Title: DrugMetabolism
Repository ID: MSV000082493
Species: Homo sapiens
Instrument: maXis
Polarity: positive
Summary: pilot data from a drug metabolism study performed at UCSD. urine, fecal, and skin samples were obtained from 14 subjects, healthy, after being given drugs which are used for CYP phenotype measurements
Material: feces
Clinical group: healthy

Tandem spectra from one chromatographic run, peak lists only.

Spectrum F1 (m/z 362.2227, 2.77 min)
133.0824(100)
89.0543(66)
177.1113(38)
163.0735(32)
155.0950(28)
134.0852(18)
221.1418(16)
360.1942(15)
124.0815(13)
102.0629(13)
199.1260(12)
111.0680(11)
105.0249(11)
80.0468(11)
107.0643(8)
228.0557(8)
345.0799(8)
146.0977(8)

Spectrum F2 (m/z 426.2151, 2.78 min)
426.2158(100)
423.7063(7)
133.0819(4)
415.2290(4)
424.2050(3)
415.7187(3)
424.7018(2)
89.0559(2)
230.1129(2)
175.0937(2)
299.1174(1)
355.1451(1)
364.2243(1)
407.1534(1)
187.0914(1)
389.2288(1)
349.1628(1)
215.0338(1)

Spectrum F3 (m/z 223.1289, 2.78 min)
223.1283(100)
198.1286(9)
199.9978(8)
107.0651(8)
208.1187(8)
163.1240(8)
165.0638(8)
200.9675(7)
182.0696(7)
118.9101(6)
203.1204(6)
212.0800(6)
133.0986(6)
197.0080(5)
217.0160(5)
125.0928(5)

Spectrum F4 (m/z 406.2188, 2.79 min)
406.2184(100)
403.7100(7)
404.2050(6)
89.0516(4)
395.2297(3)
395.7294(3)
177.1075(2)
210.1158(2)
166.0885(2)
254.1411(2)
144.0792(2)
221.1350(2)
404.7179(2)
197.1035(1)
155.0648(1)
261.1349(1)
232.1301(1)
80.0481(1)

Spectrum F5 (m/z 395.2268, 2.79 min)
89.0539(100)
144.0732(98)
133.0814(96)
166.0874(59)
177.1102(55)
210.1160(36)
188.0965(31)
393.2164(19)
221.1387(17)
134.0879(16)
86.0934(16)
232.1317(16)
351.2255(14)
155.0957(14)
254.1527(13)
292.1850(13)
245.0768(12)
117.0854(12)

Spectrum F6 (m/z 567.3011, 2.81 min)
567.2978(100)
564.2933(20)
564.7899(16)
556.3109(12)
556.8084(9)
89.0551(6)
565.2963(5)
177.1093(5)
133.0829(4)
239.1503(3)
283.1764(3)
349.1899(3)
303.1691(3)
534.2969(2)
557.3174(2)
230.1158(2)
269.1410(2)
305.1511(2)

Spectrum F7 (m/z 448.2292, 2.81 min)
448.2297(100)
445.7234(7)
445.2186(4)
274.1407(3)
446.2046(3)
446.2409(3)
434.6947(3)
415.1652(3)
177.1304(2)
261.0735(2)
382.4731(2)
89.0552(2)
172.0723(2)
404.1642(2)
437.2267(2)
122.0607(2)
241.0009(2)
259.0284(2)

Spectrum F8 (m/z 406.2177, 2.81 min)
406.2212(100)
89.0533(23)
133.0844(12)
403.7117(11)
221.1394(6)
107.0653(5)
404.2141(4)
177.1077(4)
291.1944(4)
310.1385(4)
228.0953(4)
335.6801(3)
102.0632(3)
188.1064(3)
143.0672(3)
160.0715(3)
198.0635(3)
392.1725(3)

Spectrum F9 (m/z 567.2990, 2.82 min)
567.2981(100)
564.2895(14)
556.3049(13)
564.7908(9)
133.0839(8)
565.2938(6)
89.0536(5)
556.8100(4)
349.1857(3)
195.1204(2)
557.3070(2)
534.3000(2)
261.1336(1)
557.8112(1)
177.1104(1)
95.0430(1)
393.2176(1)
525.2852(1)

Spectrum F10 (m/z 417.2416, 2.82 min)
133.0833(100)
144.0737(76)
89.0547(72)
166.0858(59)
177.1069(43)
188.1001(38)
254.1432(32)
232.1260(27)
415.1805(21)
199.1229(20)
415.1551(17)
210.1211(16)
243.1454(15)
357.1248(14)
415.1180(14)
221.1334(12)
382.1498(12)
180.1021(11)

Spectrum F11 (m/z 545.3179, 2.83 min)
133.0811(100)
89.0587(43)
337.1052(36)
177.1102(31)
283.1712(25)
542.2817(24)
534.2983(17)
239.1661(13)
253.1301(12)
528.2031(12)
263.1447(11)
272.1543(11)
537.8007(11)
542.7817(11)
146.0897(11)
376.1992(11)
415.2951(11)
490.6898(11)

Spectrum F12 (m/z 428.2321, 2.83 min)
428.2307(100)
425.7261(7)
426.2200(4)
89.0531(4)
133.0850(4)
426.7189(3)
166.0871(3)
144.0730(3)
180.1018(2)
232.0649(2)
425.2355(2)
210.1204(2)
188.1009(2)
425.7700(2)
177.1125(1)
414.3106(1)
211.1196(1)
131.0642(1)

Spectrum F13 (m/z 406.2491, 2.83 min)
133.0815(100)
89.0544(62)
177.1073(52)
199.1230(25)
155.0945(25)
102.0627(17)
124.0740(13)
135.0908(10)
80.0490(10)
87.0381(9)
221.1332(8)
111.0700(7)
311.6769(7)
389.1745(7)
131.0637(6)
191.0518(6)
222.1373(6)
130.0587(6)

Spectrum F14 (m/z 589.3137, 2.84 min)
589.3119(100)
586.3030(20)
586.8022(10)
578.3206(9)
587.3089(7)
89.0534(4)
177.1088(3)
133.0856(2)
579.3190(2)
393.2060(2)
481.2606(2)
578.8192(2)
349.1849(1)
261.1310(1)
287.1508(1)
534.2937(1)
437.2371(1)
396.1685(1)

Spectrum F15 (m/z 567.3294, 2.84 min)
133.0836(100)
89.0549(86)
177.1116(47)
564.2927(39)
564.7824(32)
287.1451(27)
239.1491(26)
565.3077(24)
155.0695(23)
178.1136(22)
195.1231(21)
134.0843(19)
87.0390(17)
556.3048(17)
415.2470(16)
131.0656(14)
459.2549(13)
195.0660(13)

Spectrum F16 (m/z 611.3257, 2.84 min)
611.3230(100)
608.3126(21)
608.8218(9)
600.8326(7)
133.0811(7)
609.3160(6)
600.3292(5)
349.1831(3)
393.2074(3)
459.2783(3)
89.0570(3)
177.1077(3)
195.1203(2)
422.0179(2)
325.1547(2)
326.1506(2)
467.2202(2)
337.1031(2)

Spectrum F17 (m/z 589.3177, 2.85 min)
589.3142(100)
133.0821(17)
586.3060(16)
89.0547(15)
586.8071(12)
578.3171(9)
177.1121(8)
578.8189(5)
327.1984(4)
587.3143(4)
195.1182(3)
239.1475(3)
243.1208(3)
199.0977(3)
579.3302(3)
221.1360(3)
294.1697(3)
155.0650(3)

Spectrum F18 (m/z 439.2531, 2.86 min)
89.0534(100)
221.1375(58)
166.0869(57)
144.0719(50)
133.0801(48)
210.1149(30)
177.1117(28)
188.1010(24)
232.1324(21)
122.0612(21)
437.2461(19)
199.1183(16)
180.0948(15)
91.0719(15)
254.1476(15)
439.2592(13)
145.0796(13)
211.1154(13)

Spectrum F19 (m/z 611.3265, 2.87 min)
611.3257(100)
608.3190(18)
608.8188(14)
600.3356(10)
609.3215(7)
133.0829(6)
89.0551(6)
600.8297(5)
601.3279(4)
177.1092(3)
393.2159(3)
287.1457(2)
195.1211(2)
349.1799(1)
261.1278(1)
283.1731(1)
331.1814(1)
243.1169(1)

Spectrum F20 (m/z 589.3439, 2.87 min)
133.0825(100)
89.0534(62)
337.1075(44)
177.1105(38)
586.2952(36)
586.8095(22)
195.1170(22)
338.1038(20)
117.0856(19)
151.0906(18)
239.1488(18)
243.1286(17)
283.1810(16)
87.0364(15)
287.1466(15)
578.8291(14)
241.1391(13)
221.1356(12)

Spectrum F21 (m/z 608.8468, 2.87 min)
133.0818(100)
89.0529(62)
600.8366(54)
600.3292(49)
177.1107(42)
239.1480(33)
305.1552(28)
327.2028(27)
151.0936(25)
598.3557(25)
155.0668(19)
195.1192(19)
287.1576(16)
415.2491(16)
482.1837(15)
607.2282(15)
263.1454(15)
131.0654(14)

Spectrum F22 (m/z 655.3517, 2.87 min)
655.3531(100)
652.3406(18)
653.3499(12)
652.8466(11)
133.0828(8)
337.1057(7)
644.3586(7)
89.0527(6)
338.1069(6)
393.2108(6)
277.0949(3)
375.1945(3)
134.0855(3)
437.2383(3)
481.2650(3)
217.1054(3)
600.3323(3)
339.1208(3)

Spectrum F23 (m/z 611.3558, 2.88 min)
608.3184(100)
133.0825(91)
89.0535(87)
177.1133(50)
608.8151(37)
371.2301(32)
609.3262(31)
283.1775(28)
87.0369(25)
600.3312(23)
195.1224(22)
137.0549(22)
287.1422(20)
331.1776(18)
155.0687(16)
463.2500(16)
272.1533(15)
199.0886(15)

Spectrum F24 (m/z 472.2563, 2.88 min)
472.2580(100)
469.7431(10)
469.2520(9)
461.2665(8)
470.2475(6)
133.0838(6)
89.0535(5)
254.1397(5)
166.0881(5)
144.0740(4)
347.1817(4)
470.7437(4)
251.0826(3)
188.1039(3)
177.1350(3)
122.0675(3)
323.0617(3)
151.0372(2)

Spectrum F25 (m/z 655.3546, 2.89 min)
655.3511(100)
652.3420(16)
652.8500(12)
644.3596(9)
653.3595(6)
644.8598(6)
133.0821(4)
645.3645(4)
337.1028(4)
177.1099(3)
622.3480(3)
338.1103(2)
89.0536(2)
134.0874(1)
463.2515(1)
327.2035(1)
283.1772(1)
287.1421(1)

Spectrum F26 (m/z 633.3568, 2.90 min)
133.0828(100)
630.3275(82)
177.1109(81)
89.0537(65)
622.3496(37)
631.3383(34)
630.8314(31)
622.8455(28)
327.2048(26)
305.1569(24)
631.8477(23)
157.0802(21)
287.1486(20)
239.1468(19)
155.0685(18)
419.2310(16)
175.0923(15)
316.1805(15)

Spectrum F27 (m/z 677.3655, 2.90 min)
677.3661(100)
133.0824(21)
674.3494(15)
89.0535(12)
674.8584(11)
675.3537(8)
365.1360(7)
177.1086(6)
666.8708(5)
349.1784(5)
438.2423(5)
666.3678(4)
644.3644(4)
437.2336(4)
675.3945(4)
287.1457(3)
667.3788(3)
375.2003(3)

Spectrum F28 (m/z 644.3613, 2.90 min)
644.3578(100)
133.0815(97)
89.0527(53)
177.1098(48)
305.1594(42)
437.2371(37)
481.2617(36)
633.3715(32)
525.2907(27)
274.1429(23)
331.1782(23)
642.3926(22)
633.8705(21)
113.0566(19)
438.2465(19)
261.1286(17)
569.3090(17)
195.1370(16)

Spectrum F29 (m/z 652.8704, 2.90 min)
337.1030(100)
644.3644(61)
644.8600(55)
133.0821(36)
177.1142(34)
89.0540(30)
338.1079(28)
199.0926(19)
232.1285(14)
305.1581(13)
437.2297(13)
622.8441(13)
393.2081(12)
481.2662(12)
419.2258(10)
622.3469(10)
645.8725(10)
287.1440(10)

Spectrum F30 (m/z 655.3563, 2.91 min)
655.3508(100)
652.3440(14)
652.8472(12)
133.0820(12)
644.3597(9)
89.0545(8)
644.8600(6)
177.1118(5)
653.3441(4)
337.1062(3)
338.1074(2)
645.3531(2)
287.1482(2)
327.2039(2)
155.0662(2)
419.2239(2)
331.1930(2)
393.2105(2)

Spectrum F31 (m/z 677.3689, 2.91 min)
677.3630(100)
674.3531(15)
674.8605(12)
133.0827(11)
675.3605(9)
666.3683(8)
365.1331(5)
666.8735(5)
667.3751(4)
337.1045(3)
177.1119(2)
261.1308(2)
653.3542(2)
437.2338(2)
89.0527(2)
134.0847(1)
331.1670(1)
199.0921(1)

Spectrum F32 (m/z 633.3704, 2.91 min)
133.0811(100)
177.1084(52)
630.3219(52)
89.0534(29)
327.2084(26)
622.3481(25)
195.1256(22)
337.1049(22)
375.2042(21)
622.8651(19)
365.1363(19)
87.0381(19)
283.1733(19)
338.1994(17)
631.3469(17)
111.0406(16)
287.1461(16)
265.1643(15)

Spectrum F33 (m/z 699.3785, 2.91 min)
699.3777(100)
696.3694(14)
133.0833(14)
696.8943(13)
697.3901(12)
89.0546(9)
688.3878(7)
666.3787(6)
177.1090(5)
689.3849(5)
688.8953(4)
305.1546(3)
371.7047(3)
569.3213(3)
393.2010(3)
507.2838(3)
87.0391(3)
287.1466(3)

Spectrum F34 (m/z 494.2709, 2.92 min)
494.2710(100)
491.2610(13)
491.7645(7)
133.0830(7)
177.1086(6)
492.2417(6)
188.0999(5)
479.2463(5)
479.5716(5)
144.0755(5)
483.2837(5)
89.0542(5)
491.2178(4)
243.1609(4)
151.0323(4)
254.1432(3)
492.2912(3)
166.0875(3)

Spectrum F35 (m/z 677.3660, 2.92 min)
677.3646(100)
674.3544(18)
674.8578(15)
133.0824(9)
675.3635(8)
666.8752(8)
666.3760(8)
177.1086(5)
89.0537(5)
365.1326(3)
667.3758(3)
349.1816(3)
437.2431(2)
675.8477(2)
393.2155(2)
134.0873(1)
261.1281(1)
459.2809(1)

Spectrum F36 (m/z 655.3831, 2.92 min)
652.3434(100)
133.0824(78)
177.1104(74)
89.0540(70)
644.3561(35)
337.1078(31)
652.8419(26)
283.1751(26)
338.1032(24)
195.1211(24)
415.2542(24)
155.0659(22)
303.1704(21)
243.1204(19)
419.2259(17)
175.0938(17)
287.1476(17)
645.3748(16)

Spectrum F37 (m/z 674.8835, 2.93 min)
133.0825(100)
177.1101(71)
89.0560(56)
666.8746(56)
666.3793(54)
195.1201(27)
663.8992(25)
137.0536(23)
327.2018(22)
87.0380(22)
239.1438(22)
360.1996(22)
251.0738(19)
655.3841(19)
437.2314(18)
525.2852(18)
419.7513(16)
175.0949(15)

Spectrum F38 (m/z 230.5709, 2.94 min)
105.0283(100)
215.0197(45)
197.0100(39)
178.9994(29)
149.0551(18)
163.0242(18)
207.0524(18)
150.0590(12)
160.9889(11)
181.0373(9)
225.0624(9)
212.0991(5)
145.0100(4)
106.0327(4)
198.0120(3)

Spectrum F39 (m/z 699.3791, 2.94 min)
699.3777(100)
696.8679(12)
696.3710(10)
133.0823(10)
697.3926(6)
688.3849(5)
89.0547(4)
177.1109(4)
272.1542(2)
697.8749(2)
221.1359(2)
371.2244(2)
688.8865(2)
239.1473(2)
305.1584(2)
303.1638(1)
263.1443(1)
464.2552(1)

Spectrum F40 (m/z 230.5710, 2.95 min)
105.0285(100)
215.0214(39)
197.0101(26)
179.0012(24)
149.0570(24)
207.0540(23)
163.0240(18)
225.0647(16)
181.0356(14)
150.0613(13)
160.9867(12)
106.0341(9)
178.9792(5)
145.0120(4)
151.0642(4)
118.9996(3)
198.0163(3)
161.9932(3)

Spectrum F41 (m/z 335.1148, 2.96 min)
230.0688(100)
231.0711(7)
285.0616(5)
267.0544(4)
149.0561(4)
105.0280(4)
207.0488(3)

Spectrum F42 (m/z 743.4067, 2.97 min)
743.4032(100)
740.3962(18)
740.9031(13)
741.4031(8)
732.4132(7)
133.0835(6)
177.1100(5)
732.9216(4)
89.0551(3)
437.2394(3)
710.3978(3)
481.2659(2)
525.2905(2)
283.1771(2)
393.2256(2)
733.3868(1)
287.1492(1)
613.3448(1)

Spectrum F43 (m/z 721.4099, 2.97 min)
133.0829(100)
718.3766(90)
718.9033(69)
89.0535(61)
719.3881(56)
177.1125(53)
710.4008(40)
719.8991(30)
710.9006(26)
175.0938(19)
688.3794(18)
382.2120(16)
199.0899(15)
415.2534(14)
527.2532(14)
375.2045(13)
507.2724(13)
525.2985(13)

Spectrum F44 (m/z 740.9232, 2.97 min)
133.0828(100)
89.0534(95)
732.4141(87)
177.1104(77)
732.9211(73)
437.2395(39)
613.3378(38)
283.1846(37)
738.9596(34)
371.2319(32)
481.2624(29)
525.2886(26)
470.2771(25)
329.1809(23)
81.0269(21)
721.4209(21)
287.1546(20)
261.1364(19)

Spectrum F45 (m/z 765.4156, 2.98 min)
765.4167(100)
762.9311(19)
763.4186(16)
762.4019(11)
754.9294(8)
754.4238(7)
133.0829(6)
177.1111(5)
755.4277(3)
89.0544(3)
349.1828(3)
327.1922(2)
525.2864(2)
732.4127(2)
732.9116(2)
131.0659(2)
305.1571(2)
393.2102(2)

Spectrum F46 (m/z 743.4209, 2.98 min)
133.0817(100)
740.3917(59)
740.8941(59)
89.0546(56)
732.4144(49)
331.1774(47)
741.3914(44)
613.3556(40)
741.4384(30)
732.9149(30)
371.2305(29)
525.2944(28)
740.9485(28)
283.1803(28)
177.1083(26)
739.3917(25)
419.2280(23)
741.8939(23)

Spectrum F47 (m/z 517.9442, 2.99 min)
517.9430(100)
515.9364(49)
516.2692(32)
89.0537(13)
133.0809(8)
217.0998(7)
87.0391(7)
117.0879(6)
177.1105(6)
166.0871(6)
337.0991(6)
470.2518(6)
437.2343(5)
233.0815(5)
199.0899(5)
511.2990(5)
513.6882(5)
305.1595(4)

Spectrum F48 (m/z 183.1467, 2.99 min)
156.1367(100)
183.1456(48)
141.9535(10)
159.9641(10)
125.0554(5)
161.0965(5)
107.0742(5)
135.9973(5)
161.0732(4)
164.9761(4)

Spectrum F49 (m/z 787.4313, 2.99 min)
787.4297(100)
785.4463(16)
784.9520(15)
784.4207(14)
776.9405(7)
776.4326(7)
177.1090(5)
133.0801(5)
305.1551(3)
175.0957(3)
569.3119(3)
261.1349(3)
481.2628(3)
754.4279(2)
657.8796(2)
777.4404(2)
525.2915(2)
784.2964(2)

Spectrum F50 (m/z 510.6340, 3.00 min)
89.0525(100)
133.0825(81)
177.1097(51)
155.0683(20)
283.1685(19)
134.0882(17)
131.0661(15)
199.1236(14)
437.2477(14)
481.2633(14)
180.0998(12)
151.0957(12)
229.1556(12)
327.2029(12)
239.1532(11)
87.0382(10)
508.2678(10)
223.1519(10)

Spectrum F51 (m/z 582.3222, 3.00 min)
582.3250(100)
177.1115(19)
89.0539(14)
133.0823(12)
580.3500(11)
144.0723(10)
155.0955(9)
102.0628(8)
579.8576(8)
571.8283(7)
567.6216(7)
579.3076(7)
571.3317(7)
210.1172(6)
199.1228(6)
221.1355(5)
87.0386(5)
567.2942(4)

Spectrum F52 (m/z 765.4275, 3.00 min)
765.4175(100)
89.0539(16)
133.0823(15)
762.9289(12)
763.4464(10)
177.1093(10)
762.4083(8)
131.0715(6)
556.5471(5)
437.2382(4)
483.2878(4)
503.3056(4)
327.2016(4)
409.9195(4)
438.2345(4)
692.1771(4)
265.1404(4)
283.1729(4)

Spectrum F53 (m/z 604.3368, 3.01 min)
604.3363(100)
601.8568(9)
593.8462(8)
601.8229(8)
166.0889(7)
593.3460(6)
602.3571(6)
232.1284(5)
133.0813(3)
276.1628(3)
210.1107(3)
89.0549(3)
601.3311(3)
306.1609(2)
144.0715(2)
375.1618(2)
574.6279(2)
320.1796(2)

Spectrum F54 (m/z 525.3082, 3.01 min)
133.0824(100)
89.0537(71)
177.1107(43)
221.1411(31)
131.0606(14)
416.2687(13)
134.0843(13)
113.0561(12)
91.0391(11)
523.2679(11)
220.1189(11)
415.2654(11)
239.1497(10)
523.6365(9)
177.0906(9)
235.1371(9)
233.0744(8)
240.1502(8)

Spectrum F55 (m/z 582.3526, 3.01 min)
133.0822(100)
177.1107(86)
567.2910(65)
567.6178(48)
559.9641(44)
89.0524(44)
221.1410(36)
199.1250(30)
561.9670(27)
485.2817(26)
571.8213(25)
246.2091(24)
548.1077(23)
239.1481(22)
562.3253(22)
199.0946(19)
99.0792(17)
313.1406(17)

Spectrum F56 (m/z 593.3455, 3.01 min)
591.3207(100)
89.0529(59)
591.6489(38)
133.0821(34)
188.1037(28)
210.1148(26)
221.1368(21)
144.0682(17)
590.3199(16)
177.1086(16)
582.3018(15)
468.1711(12)
589.8226(12)
316.1174(11)
561.7950(11)
365.1386(11)
337.1061(11)
166.0878(10)

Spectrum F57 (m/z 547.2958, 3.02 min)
547.2930(100)
337.1039(93)
545.2853(50)
545.6171(47)
338.1071(19)
133.0830(15)
233.0773(14)
89.0551(12)
177.1088(9)
437.2331(8)
393.2037(7)
188.0995(7)
166.0849(6)
305.1531(6)
349.1882(6)
234.0830(5)
419.2293(5)
196.0760(5)

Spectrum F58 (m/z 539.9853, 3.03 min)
133.0820(100)
89.0544(72)
177.1117(27)
371.2283(22)
537.2999(14)
481.2615(13)
151.0921(12)
287.1466(12)
283.1745(11)
99.0376(10)
155.0708(10)
297.3583(10)
382.1402(10)
415.2501(10)
254.2149(9)
350.6854(9)
538.2840(9)
102.0628(9)

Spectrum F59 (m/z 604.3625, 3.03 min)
133.0838(100)
221.1331(39)
177.1107(37)
87.0389(28)
601.8548(25)
155.0946(23)
89.0506(21)
178.1114(21)
474.1776(19)
166.0855(18)
337.1045(16)
429.9071(15)
222.1446(15)
437.2372(15)
602.8524(15)
602.2332(14)
593.8352(14)
329.1212(14)

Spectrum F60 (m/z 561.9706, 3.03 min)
561.9694(100)
559.9672(24)
560.3018(22)
89.0533(19)
133.0796(14)
337.1047(12)
481.2553(12)
87.0385(11)
177.1124(8)
413.1836(7)
556.3066(7)
520.1839(6)
349.1831(6)
180.0992(6)
293.0407(6)
155.0663(5)
305.1591(5)
529.2798(5)

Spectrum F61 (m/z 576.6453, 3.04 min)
576.6446(100)
574.6321(59)
365.1379(43)
574.9694(30)
337.1025(16)
133.0826(12)
525.3001(12)
558.1131(12)
89.0529(11)
349.1852(11)
569.3289(11)
437.2458(11)
469.7620(11)
262.1189(10)
569.2947(10)
535.2821(10)
570.0953(9)
481.2636(9)

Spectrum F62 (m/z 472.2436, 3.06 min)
180.0999(100)
347.1585(90)
303.1682(54)
472.2455(49)
304.1717(24)
348.1642(18)
469.2910(13)
453.2248(13)
249.1436(11)
345.1450(10)
261.1097(9)
349.0989(9)
395.2116(9)
249.0718(9)
169.0712(8)
445.2453(8)
291.0875(8)
385.1584(8)

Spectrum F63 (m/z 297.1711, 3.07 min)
126.0870(100)
125.0762(46)
297.1694(44)
211.1202(41)
83.0809(40)
295.1523(31)
285.1599(21)
124.0718(21)
268.1605(19)
164.0742(19)
212.1279(17)
269.1244(17)
209.0720(16)
226.1212(15)
265.1087(14)
224.1130(13)
177.0538(13)
192.0981(13)

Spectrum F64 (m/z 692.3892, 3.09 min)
692.3826(100)
177.1113(37)
133.0834(27)
221.1458(20)
533.1215(16)
575.7917(14)
629.2548(14)
689.9053(14)
631.2706(13)
243.1501(13)
400.2427(12)
689.2258(12)
459.2542(12)
199.1247(11)
311.9307(11)
567.1401(11)
486.0935(11)
615.1328(11)

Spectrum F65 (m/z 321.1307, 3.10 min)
321.1313(100)
319.1107(18)
123.0767(12)
309.0495(11)
319.1695(10)
290.0926(9)
276.1515(8)
319.1479(8)
229.0910(7)
301.1083(7)
255.0738(7)
180.1095(7)
271.0452(7)
247.0406(7)
237.9635(6)
167.0708(6)
201.0858(6)
253.0609(6)

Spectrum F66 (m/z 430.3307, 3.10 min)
430.3361(100)
424.6843(13)
189.0943(10)
191.0849(10)
385.2335(9)
219.0587(9)
373.0880(9)
155.0799(9)
359.1892(9)
182.1237(8)
249.1599(8)
411.2290(8)
137.1023(8)
181.0557(7)
301.0016(7)
313.0884(7)
398.0447(7)
141.0147(7)

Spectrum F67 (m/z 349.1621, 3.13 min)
349.1640(100)
144.9888(10)
302.0453(10)
122.0672(8)
287.1293(8)
273.1209(7)
159.1158(7)
313.1276(7)
170.9875(6)
277.0771(6)
150.0998(6)
206.1215(6)
242.9939(6)
188.0924(6)
86.0647(5)
307.0509(5)
347.1353(5)
243.9836(5)

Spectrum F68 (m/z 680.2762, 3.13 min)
331.2001(100)
365.1329(35)
332.2058(30)
206.1179(26)
208.1311(21)
337.1083(15)
322.1123(14)
329.1856(12)
207.1186(11)
133.0827(10)
278.1182(9)
209.1377(8)
677.5765(8)
511.1917(7)
333.2049(7)
678.2643(7)
620.3677(7)
445.1771(7)

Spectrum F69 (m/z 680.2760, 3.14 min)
331.2032(100)
365.1375(35)
332.2022(28)
206.1169(23)
322.1150(19)
337.1082(17)
278.1163(13)
555.1895(13)
447.1947(12)
329.1932(9)
208.1337(9)
366.1414(9)
680.2812(6)
279.1300(6)
437.2387(6)
501.1056(6)
323.1176(5)
678.2601(5)

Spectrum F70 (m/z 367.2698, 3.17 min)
365.1348(100)
365.1901(13)
291.1211(9)
117.0904(7)
298.1006(7)
260.9473(6)
223.1228(6)
272.1001(6)
287.0079(6)
303.1449(6)
233.0876(6)
266.0670(5)
348.0150(5)
310.1099(5)
335.7049(5)
307.1939(5)
266.1017(5)
272.1632(5)

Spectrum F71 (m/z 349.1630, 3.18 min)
349.1632(100)
287.1929(3)
149.0559(2)
313.6923(2)
347.1793(2)
233.0901(2)
292.1020(2)
139.1042(2)
214.0551(2)
347.2692(2)
140.0378(2)
253.1961(2)
292.0580(2)
109.0539(2)
289.0714(2)
217.1635(2)
302.1752(2)
347.1287(2)

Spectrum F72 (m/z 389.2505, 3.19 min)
389.2528(100)
209.1166(12)
270.1643(12)
387.2389(12)
231.0442(10)
267.1725(8)
380.1336(8)
123.0577(8)
149.0431(8)
331.1821(8)
163.1083(7)
387.1739(7)
371.1738(7)
121.1032(6)
201.1394(6)
252.0370(6)
307.0085(6)
322.1341(6)

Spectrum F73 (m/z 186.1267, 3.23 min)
163.1112(100)
181.1188(32)
127.0909(23)
186.1272(18)
164.1186(11)
98.9810(10)
145.9254(9)
162.9946(9)
175.0389(9)
173.0616(6)
145.0589(6)
146.0942(5)
182.1252(5)

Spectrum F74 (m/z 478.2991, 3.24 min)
478.2996(100)
380.3313(43)
381.3343(16)
303.1748(9)
195.1168(8)
399.3478(8)
233.0752(7)
146.0884(7)
224.0699(7)
395.0528(7)
476.3170(7)
111.0388(6)
385.6905(6)
430.6952(6)
123.1071(6)
157.0866(6)
289.2019(6)
371.2236(6)
